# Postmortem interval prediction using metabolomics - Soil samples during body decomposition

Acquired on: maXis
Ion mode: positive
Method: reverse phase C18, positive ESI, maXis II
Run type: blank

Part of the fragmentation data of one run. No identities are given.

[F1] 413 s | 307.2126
strong (>30%): 305.243 307.215
medium (5-30%): 107.072 111.085 121.016 152.996 155.015 163.038 167.184 183.200 223.128 224.113 225.110 239.120 240.104 257.133 305.144 305.191
weak (<5%): 157.072 171.007 305.092

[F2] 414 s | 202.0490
strong (>30%): 202.049
medium (5-30%): 174.057 182.044 185.141

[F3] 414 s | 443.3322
strong (>30%): 152.994 181.110 243.108 253.127 282.233 303.225 315.100 329.175 334.114 365.056 369.326 371.036 389.151 428.297 434.276 441.173 441.283
medium (5-30%): 417.985

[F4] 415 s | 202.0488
strong (>30%): 202.049
medium (5-30%): 174.052

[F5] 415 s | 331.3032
strong (>30%): 129.057 149.060 331.301
medium (5-30%): 99.066 105.037 118.078 130.049 131.090 148.068 150.051 151.075 163.083 225.120 233.192 235.100 247.209 290.208 304.279 307.128 313.257 315.131
weak (<5%): 150.129 151.057 151.094

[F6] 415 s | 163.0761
strong (>30%): 163.072
medium (5-30%): 109.068

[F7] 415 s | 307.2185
strong (>30%): 107.072 305.256 307.218
medium (5-30%): 123.119 179.109 221.096 279.981 305.093 305.202

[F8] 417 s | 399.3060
strong (>30%): 399.301
medium (5-30%): 99.058 205.187 217.181 312.929 384.314 397.248
weak (<5%): 224.948 265.319 266.189 286.111 325.134 332.316 360.909 377.883 380.315 397.107 397.217 397.405

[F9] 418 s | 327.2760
strong (>30%): 85.104 95.009 99.121 101.057 111.048 129.063 147.068 167.135 183.063 286.278 303.283 304.268 311.270 317.221 325.214 325.243
medium (5-30%): 85.092 88.015 127.143 163.079 173.107 177.067 215.035 237.219 255.166 285.292 293.252 311.222

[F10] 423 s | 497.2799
strong (>30%): 497.278
medium (5-30%): 107.079 167.158 169.198 187.070 195.136 197.083 218.125 271.044 337.119 338.106 372.027 393.314 394.309 441.219 442.217 442.248 449.224 478.337 494.580 495.293 495.348
weak (<5%): 233.108 405.237 421.432 477.402 479.350 480.410

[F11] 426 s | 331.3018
strong (>30%): 149.059 331.303
medium (5-30%): 97.045 105.040 128.158 135.085 137.124 147.080 150.005 150.068 155.140 169.128 171.002 173.009 239.232 256.286 309.230 312.252 313.267 313.279 314.183 314.284 315.103
weak (<5%): 148.895 203.195 307.258 326.966

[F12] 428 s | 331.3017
strong (>30%): 149.061 313.273
medium (5-30%): 101.052 130.060 147.067 149.033 150.066 207.106 259.145 291.224 302.260 311.278 313.210 321.699 329.198 329.250
